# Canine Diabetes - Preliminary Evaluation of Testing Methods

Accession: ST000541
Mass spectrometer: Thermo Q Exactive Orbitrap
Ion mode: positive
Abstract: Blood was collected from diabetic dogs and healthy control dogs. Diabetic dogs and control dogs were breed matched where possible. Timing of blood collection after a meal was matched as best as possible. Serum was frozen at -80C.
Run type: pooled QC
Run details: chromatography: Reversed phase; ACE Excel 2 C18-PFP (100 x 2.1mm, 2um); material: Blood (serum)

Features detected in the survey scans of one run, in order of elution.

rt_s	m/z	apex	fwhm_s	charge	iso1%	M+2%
1022	165.0772	2.6e5	4	-	-	-
1023	82.0480	8.4e5	2	-	-	-
1023	123.0551	1.0e6	4	-	-	-
1023	97.0759	9.8e5	6	-	-	-
1023	108.0558	7.0e5	4	-	-	-
1023	141.0656	2.4e5	5	-	-	-
1023	96.0555	1.8e6	6	1	5	-
1023	149.0942	1.6e6	6	-	-	-
1023	110.0472	1.5e6	4	-	-	-
1023	165.0892	9.8e5	4	-	-	-
1023	109.0633	5.8e5	5	-	-	-
1023	194.1157	4.0e5	3	-	-	-
1023	200.0924	3.9e5	5	-	-	-
1023	109.0395	3.4e5	4	-	-	-
1023	151.0736	1.8e6	4	1	4	-
1023	166.0971	1.7e6	5	-	-	-
1023	206.1154	1.2e6	5	1	12	-
1023	215.1159	5.5e5	5	1	11	-
1023	136.0502	5.4e5	5	-	-	-
1023	122.0472	3.8e5	4	-	-	-
1023	159.0661	2.9e5	7	-	-	-
1023	79.0416	2.8e5	3	-	-	-
1023	135.1165	2.5e5	11	-	-	-
1023	80.0494	2.4e5	6	-	-	-
1024	188.1050	9.9e5	6	-	-	-
1024	189.1132	6.1e5	5	-	-	-
1024	161.0938	2.8e5	3	-	-	-
1024	195.1737	2.5e5	6	-	-	-
1024	153.1269	1.2e6	7	1	11	-
1024	191.0920	4.3e5	4	-	-	-
1024	166.0853	3.5e5	5	-	-	-
1024	193.1580	3.3e5	6	-	-	-
1024	111.0789	1.1e6	10	1	6	-
1024	229.1314	1.0e6	5	-	-	-
1024	220.1185	9.4e5	7	-	-	-
1024	137.0817	7.3e5	9	-	-	-
1024	115.0498	3.4e5	7	-	-	-
1025	82.0480	1.2e6	2	-	-	-
1025	85.0588	3.4e5	6	-	-	-
1025	111.0550	1.3e6	9	-	-	-
